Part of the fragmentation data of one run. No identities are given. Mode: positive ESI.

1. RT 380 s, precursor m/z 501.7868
+++ (above 40% of base peak): m/z 229.154 383.228
++ (10-40%): m/z 116.069 136.074 155.082 185.163 213.159 217.133 230.157 245.128 286.175 376.223 399.202
+ (below 10%): m/z 120.079 171.148 183.148 199.143 230.114 263.141 330.162 337.221 342.181 365.221 384.232 395.713 406.736 408.190 501.787

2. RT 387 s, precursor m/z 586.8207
+++ (above 40% of base peak): m/z 229.154 236.139 326.207
++ (10-40%): m/z 116.069 120.078 183.150 211.145 219.112 230.115 231.123 244.127 245.113 247.142 259.117 264.135 327.208
+ (below 10%): m/z 110.070 127.084 129.101 133.084 151.051 155.082 213.125 217.133 219.148 230.157 237.141 583.325

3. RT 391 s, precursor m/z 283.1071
+++ (above 40% of base peak): m/z 110.070 123.011 173.009 201.045 236.111 238.100 265.099
++ (10-40%): m/z 97.098 102.052 103.073 107.048 109.099 121.025 123.042 130.058 130.961 138.022 142.062 159.087 167.061 170.076 172.005 219.059 222.055 259.003 263.099 277.104 279.236

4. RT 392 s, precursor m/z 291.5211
+++ (above 40% of base peak): m/z 110.070 126.101 282.190
++ (10-40%): m/z 157.064 190.132 216.144 249.167 256.169 258.833 288.189
+ (below 10%): m/z 111.073 141.096 155.094 199.120 204.130 239.155 242.198 244.140 257.172 282.858

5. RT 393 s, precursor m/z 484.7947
+++ (above 40% of base peak): m/z 132.101 297.187 345.712
++ (10-40%): m/z 120.080 229.155 279.169 297.688 298.177 342.181 346.216 397.245 419.245 473.276 484.793
+ (below 10%): m/z 116.069 133.105 199.107 245.128 296.195 314.188 343.186 376.223 395.264 398.249 405.253 468.319 474.276 478.302

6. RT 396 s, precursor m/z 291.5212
+++ (above 40% of base peak): m/z 110.070 126.101 282.190
++ (10-40%): m/z 190.132 216.143 225.812 239.156 249.167 258.834 288.190
+ (below 10%): m/z 111.073 127.105 155.092 157.065 204.132 237.146 258.170 280.172 289.192

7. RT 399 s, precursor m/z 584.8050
+++ (above 40% of base peak): m/z 245.113 360.192
++ (10-40%): m/z 116.069 183.149 211.142 229.155 231.122 259.118 263.139 326.208 356.172 361.195
+ (below 10%): m/z 118.085 166.086 177.113 197.166 225.158 242.151 246.115 260.124 314.183 327.207 342.182 344.179 357.174 399.725 469.259 470.259

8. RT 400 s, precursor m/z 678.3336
+++ (above 40% of base peak): m/z 183.149 211.144 325.140 326.207 353.134
++ (10-40%): m/z 116.069 229.154 240.053 244.130 258.063 326.143 327.212 347.134 354.138 450.188 678.329
+ (below 10%): m/z 212.147 215.140 245.112 263.135 327.148 342.180 344.184 360.192 365.215 535.286 551.318 563.273

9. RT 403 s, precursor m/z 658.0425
+++ (above 40% of base peak): m/z 245.113
++ (10-40%): m/z 116.068 229.155 244.130 246.116 414.217 523.816 524.318 573.352 583.325 584.325
+ (below 10%): m/z 118.082 169.135 183.149 211.142 230.113 263.138 326.205 342.180 343.185 414.719 424.749 463.755 472.292 474.280 573.852 574.355 658.039

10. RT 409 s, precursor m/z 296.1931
+++ (above 40% of base peak): m/z 139.085 296.194
++ (10-40%): m/z 110.069 126.101
+ (below 10%): m/z 117.068 140.070 140.089 216.144 249.167 256.169 258.834 286.862 287.196 291.155

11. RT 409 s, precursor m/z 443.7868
+++ (above 40% of base peak): m/z 308.160 443.786
+ (below 10%): m/z 110.070 115.085 115.122 116.070 127.086 137.022 157.063 172.144 192.065 194.081 208.096 220.062 225.124 229.153 251.104 251.138 290.149 291.134 309.163 324.717 422.766 423.269 429.789 435.272 435.776 441.297

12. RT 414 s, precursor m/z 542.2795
+++ (above 40% of base peak): m/z 116.068 120.079 136.075 155.081 183.149 213.087 229.154 284.162 312.157 337.222 475.220
++ (10-40%): m/z 137.076 169.132 184.151 187.107 197.128 217.132 240.170 245.132 252.132 287.144 297.123 360.171 365.217 409.199 420.215 447.225 473.268

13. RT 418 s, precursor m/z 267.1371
+++ (above 40% of base peak): m/z 115.052 224.082 225.091 256.038
++ (10-40%): m/z 117.057 120.080 124.114 139.038 147.046 148.049 155.082 157.099 167.061 178.076 179.084 197.095 200.050 207.079 208.085 210.069 228.041 230.192 234.223 235.207 252.231 267.139
+ (below 10%): m/z 112.074 223.074

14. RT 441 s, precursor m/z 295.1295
+++ (above 40% of base peak): m/z 95.084 110.069 139.086 238.129 295.129
++ (10-40%): m/z 103.053 108.912 112.076 116.965 123.079 126.041 129.069 129.981 130.073 137.067 139.035 139.121 149.090 158.065 158.106 167.091 176.114 201.968 210.134 257.241 277.182 284.928 292.129

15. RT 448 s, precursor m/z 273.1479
+++ (above 40% of base peak): m/z 95.083 129.069 134.081 141.066 141.982 143.082 144.077 153.066 167.084 213.089 252.233
++ (10-40%): m/z 95.047 105.031 105.065 111.044 114.091 115.052 120.907 124.110 128.062 135.101 155.080 165.065 183.118 229.083 230.892 235.205 254.015

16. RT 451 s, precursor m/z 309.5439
+++ (above 40% of base peak): m/z 110.070
++ (10-40%): m/z 95.083 126.100 128.105 136.075 152.069 292.189
+ (below 10%): m/z 107.083 109.098 118.086 121.097 124.075 127.073 127.106 144.113 153.073 155.124 164.144 192.139 222.223 237.151 266.192 273.133 273.189 281.099 288.272 290.212 291.159

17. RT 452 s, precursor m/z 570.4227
+++ (above 40% of base peak): m/z 141.112 183.148 185.166 213.160 244.128 326.247 439.321
++ (10-40%): m/z 116.066 129.090 131.068 131.087 136.075 157.081 165.069 199.176 202.161 227.179 229.152 245.120 245.186 263.140 295.122 296.181 335.147 360.187 379.247 440.336 518.580

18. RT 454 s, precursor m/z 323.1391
+++ (above 40% of base peak): m/z 117.068 137.069 165.065
++ (10-40%): m/z 166.070 238.110 268.120
+ (below 10%): m/z 109.074 115.053 126.103 129.068 130.123 138.072 157.083 182.159 189.007 202.098 215.757 229.102 245.899 257.119 258.124 259.113 263.162 277.123 281.137 298.130 318.205 323.137

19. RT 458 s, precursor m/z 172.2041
+++ (above 40% of base peak): m/z 172.204
++ (10-40%): m/z 95.048 96.087 100.071 113.962 115.052 117.944 128.058 131.974 139.074 139.937 152.058 153.970 155.069 167.941 169.076 169.103
+ (below 10%): m/z 120.136 129.927 130.058 130.079 144.139 168.918

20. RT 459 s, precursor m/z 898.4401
+++ (above 40% of base peak): m/z 110.070 136.074 239.111 257.124 264.109 339.263 512.226 898.444
++ (10-40%): m/z 101.068 129.100 159.092 228.233 229.235 245.127 294.241 307.105 313.153 324.134 330.178 348.146 360.191 454.302 494.213 513.228 595.215 613.286 797.479 838.914

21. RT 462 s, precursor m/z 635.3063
+++ (above 40% of base peak): m/z 357.180
++ (10-40%): m/z 116.070 261.125 358.183 376.187
+ (below 10%): m/z 101.059 109.070 110.070 124.080 129.090 133.084 136.073 147.102 177.112 180.109 229.154 232.133 233.129 234.131 260.128 279.134 359.188 493.251 520.245 521.243 631.822

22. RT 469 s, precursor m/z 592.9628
+++ (above 40% of base peak): m/z 136.074
++ (10-40%): m/z 102.065 124.079 133.083 168.108 173.096 177.111 228.232 307.102 339.263 533.268 581.622 587.295 589.342 589.844 590.353 590.852 592.961
+ (below 10%): m/z 130.050 131.088 171.100 184.119 229.156 234.145 340.268 512.230 516.891 538.936

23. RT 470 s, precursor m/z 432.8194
+++ (above 40% of base peak): m/z 142.084 185.164 326.244 426.309
++ (10-40%): m/z 114.090 213.159 326.742 327.245 432.821
+ (below 10%): m/z 119.085 119.124 120.080 149.023 157.082 182.118 196.132 214.163 215.165 227.174 256.169 270.202 271.205 328.246 384.266 427.311 429.186 429.236 430.240

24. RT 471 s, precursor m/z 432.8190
+++ (above 40% of base peak): m/z 142.085 213.160 326.243
++ (10-40%): m/z 114.090 185.165 214.163 326.740 327.245 426.311 427.317 429.234 432.819
+ (below 10%): m/z 143.087 144.089 149.021 157.066 157.083 185.080 186.168 196.131 227.177 267.902 270.202 270.703 328.250 384.267 429.409 429.736

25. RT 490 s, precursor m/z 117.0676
+++ (above 40% of base peak): m/z 115.052
++ (10-40%): m/z 114.091 117.069
+ (below 10%): m/z 102.044 103.050 113.106

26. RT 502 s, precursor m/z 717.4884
+++ (above 40% of base peak): m/z 213.159 227.175 326.243 439.327
++ (10-40%): m/z 185.165 199.180 214.163 279.170 327.246 340.259 440.331 552.412 717.490
+ (below 10%): m/z 133.085 166.086 186.167 200.183 228.177 281.223 341.262 392.254 411.333 425.349 453.344 505.339 506.342 524.416 553.415

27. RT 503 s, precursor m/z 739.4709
+++ (above 40% of base peak): m/z 739.472
++ (10-40%): m/z 102.066 133.086 592.405
+ (below 10%): m/z 109.073 117.090 124.080 129.090 131.088 146.093 147.103 153.098 155.099 158.091 160.110 168.106 177.112 190.118 221.139 257.154 258.115 267.205 279.177 473.278 474.277 479.322 546.399 593.400

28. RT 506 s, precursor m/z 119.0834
+++ (above 40% of base peak): m/z 115.052
++ (10-40%): m/z 99.946 102.054 103.052 109.942 116.057 117.067
+ (below 10%): m/z 104.059 105.046 114.975 115.009 115.082

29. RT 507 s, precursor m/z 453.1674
+++ (above 40% of base peak): m/z 453.167
++ (10-40%): m/z 109.072 133.084 210.185 257.154 282.242 367.298 451.302
+ (below 10%): m/z 99.042 117.089 131.087 135.079 138.097 145.063 155.098 156.085 158.118 197.129 211.192 221.140 228.159 288.843 297.267 300.948 315.091 321.092 365.234 450.805

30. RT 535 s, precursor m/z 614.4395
+++ (above 40% of base peak): m/z 119.084 131.087 133.084 200.237
++ (10-40%): m/z 101.059 102.066 103.074 109.074 116.082 124.078 129.089 135.078 138.095 146.092 147.100 153.101 160.109 175.114 177.112 191.128 235.155 415.208
+ (below 10%): m/z 120.087 134.090 151.084 173.112 201.239 221.138

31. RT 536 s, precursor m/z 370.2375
+++ (above 40% of base peak): m/z 253.179 370.239
++ (10-40%): m/z 97.099 110.068 114.096 121.060 124.038 124.120 138.055 141.967 156.073 158.841 165.129 176.107 179.028 197.097 205.196 214.138 238.104 254.200 255.183 300.102 302.846 310.742 318.815 324.228 352.105 368.248

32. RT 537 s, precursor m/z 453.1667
+++ (above 40% of base peak): m/z 242.175
++ (10-40%): m/z 196.169 243.178
+ (below 10%): m/z 155.009 166.159 182.155 200.237 228.159 280.263 396.253 453.168

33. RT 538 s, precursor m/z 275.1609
+++ (above 40% of base peak): m/z 105.068 107.084 135.078 144.081 201.046 275.165
++ (10-40%): m/z 99.097 109.098 118.064 119.087 125.115 129.147 133.063 134.069 156.084 156.957 185.065 191.017 202.035 207.943 209.011 217.068 225.016 227.170 239.044 262.175 265.149 273.057

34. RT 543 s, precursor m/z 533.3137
+++ (above 40% of base peak): m/z 133.085 275.161 276.165 277.167
++ (10-40%): m/z 101.059 102.066 103.074 116.081 124.079 131.088 131.105 134.090 146.094 147.100 153.101 160.109 177.111 191.129 253.180 255.168 293.173 531.316
+ (below 10%): m/z 109.075 155.098 178.116 193.110 235.158 297.188

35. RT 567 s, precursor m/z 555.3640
+++ (above 40% of base peak): m/z 289.177
++ (10-40%): m/z 290.180 307.188

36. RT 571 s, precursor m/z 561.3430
+++ (above 40% of base peak): m/z 267.195 289.177 290.181 291.183
++ (10-40%): m/z 268.200 427.249 427.750
+ (below 10%): m/z 269.203 292.186 307.186 308.191 309.193 428.252 429.247 437.255 437.755 438.756 543.313

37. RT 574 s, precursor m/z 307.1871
+++ (above 40% of base peak): m/z 267.193
++ (10-40%): m/z 95.084 115.862 120.040 133.114 135.003 136.988 142.936 154.999 207.063 209.005 227.121 235.104 249.174 259.131 261.154 279.161 280.166 281.168 286.170 286.198 295.182 297.174 303.285 305.182
+ (below 10%): m/z 121.099 150.092 282.184

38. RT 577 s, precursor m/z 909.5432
+++ (above 40% of base peak): m/z 409.285 473.275 909.548
++ (10-40%): m/z 310.216 376.223 410.287 437.277 474.276
+ (below 10%): m/z 120.079 195.114 217.133 232.125 242.245 245.129 246.128 279.171 311.219 314.189 338.205 342.180 357.151 360.190 438.282 473.315 475.281 498.303 778.463 779.452

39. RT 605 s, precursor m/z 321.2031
+++ (above 40% of base peak): m/z 139.086
++ (10-40%): m/z 318.239
+ (below 10%): m/z 107.966 108.050 110.058 111.039 111.062 112.891 113.960 115.075 121.063 122.057 124.082 129.980 140.090 143.086 149.058 155.098 160.112 169.895 175.111 175.155 207.219 281.211 282.208 317.321 318.330 319.246

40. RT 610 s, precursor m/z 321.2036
+++ (above 40% of base peak): m/z 110.070 129.068 136.062 139.087 161.883 181.870 191.874 213.903 216.861 233.037 281.187 281.211 289.220 300.189 302.250 311.193 319.173
++ (10-40%): m/z 103.052 115.076 125.095 143.086 220.133 247.240 259.186 269.232 277.180 278.250 318.267

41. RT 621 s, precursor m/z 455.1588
+++ (above 40% of base peak): m/z 119.084 455.160
++ (10-40%): m/z 107.084 120.088 135.079
+ (below 10%): m/z 107.965 108.087 111.042 134.069 136.082 167.029 263.128 282.282 301.100 313.276 371.165 372.167 419.184 434.175 435.178

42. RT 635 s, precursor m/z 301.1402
+++ (above 40% of base peak): m/z 297.232
++ (10-40%): m/z 95.083 296.231 298.238 301.140
+ (below 10%): m/z 95.049 97.091 97.099 110.103 115.075 118.045 120.987 123.120 129.966 130.999 131.973 138.098 145.121 171.100 177.863 181.083 196.973 197.114 212.132 213.137 255.183 262.214 298.337

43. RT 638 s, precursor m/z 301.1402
+++ (above 40% of base peak): m/z 297.232
++ (10-40%): m/z 95.084 109.100 298.237
+ (below 10%): m/z 95.047 96.051 97.052 100.074 105.066 110.108 113.059 114.063 121.099 141.041 155.142 157.078 161.131 170.086 182.091 184.889 198.120 199.119 247.080 257.246 296.236 298.344 299.235 301.142

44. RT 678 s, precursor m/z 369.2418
+++ (above 40% of base peak): m/z 181.086
++ (10-40%): m/z 95.047 139.038 369.242
+ (below 10%): m/z 111.042 169.085 182.090 195.101

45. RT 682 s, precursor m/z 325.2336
+++ (above 40% of base peak): m/z 212.207 298.692 325.236
++ (10-40%): m/z 95.050 97.098 107.088 107.967 111.091 112.026 114.091 123.082 123.113 131.001 131.099 139.110 142.122 152.997 154.824 174.017 196.858 243.069 245.026 250.160 267.160 282.272 289.189 307.260 322.208

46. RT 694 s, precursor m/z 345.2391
+++ (above 40% of base peak): m/z 341.268 342.268
++ (10-40%): m/z 163.075 345.237
+ (below 10%): m/z 107.965 121.101 129.988 131.046 142.042 145.001 146.009 154.992 165.133 180.135 189.149 195.891 198.149 199.143 207.908 209.927 224.065 225.005 276.038 301.077 306.273 323.838 341.364 341.967

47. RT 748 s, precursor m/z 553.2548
+++ (above 40% of base peak): m/z 119.084 553.256
++ (10-40%): m/z 120.088
+ (below 10%): m/z 107.084 111.042 129.053 133.063 134.067 135.078 136.082 263.126 264.130 265.132 398.201 419.184 420.183 532.276 533.281

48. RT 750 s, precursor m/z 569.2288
+++ (above 40% of base peak): m/z 569.230
++ (10-40%): m/z 226.949
+ (below 10%): m/z 129.986 133.084 134.012 157.078 158.965 185.078 205.152 220.150 236.014 243.159 243.940 256.873 266.865 288.917 303.097 320.861 353.274 362.925 366.172 371.232 409.296 474.841 477.868 513.152 519.858 537.266

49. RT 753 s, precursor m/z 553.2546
+++ (above 40% of base peak): m/z 119.084 553.254
++ (10-40%): m/z 120.087
+ (below 10%): m/z 102.065 111.042 133.064 133.086 134.067 134.097 135.078 141.115 158.964 199.112 226.951 255.079 263.129 264.131 264.156 267.195 283.266 284.268 340.317 353.266 419.183 431.172 435.217 532.280 533.298

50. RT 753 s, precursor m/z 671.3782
+++ (above 40% of base peak): m/z 119.084 141.113 323.184 342.270 342.770 535.472
++ (10-40%): m/z 112.084 123.117 133.083 142.118 221.142 223.155 267.122 313.272 337.290 343.270 353.273 371.264 389.272 415.176 459.279 471.245 489.244 527.301 530.092 531.275 545.309 669.331

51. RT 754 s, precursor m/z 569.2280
+++ (above 40% of base peak): m/z 133.085
++ (10-40%): m/z 107.968 109.099 111.114 113.133 116.066 124.117 129.054 147.060 148.067 149.131 158.966 175.958 177.111 180.120 211.031 226.953 235.151 241.927 243.166 269.241 313.269 314.274 371.224 413.330 465.168 473.164 477.172

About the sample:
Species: Photorhabdus
Instrument: impact
Preparation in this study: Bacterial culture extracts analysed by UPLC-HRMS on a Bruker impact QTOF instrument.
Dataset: Xenorhabdus Photorhabdus GoetheUni
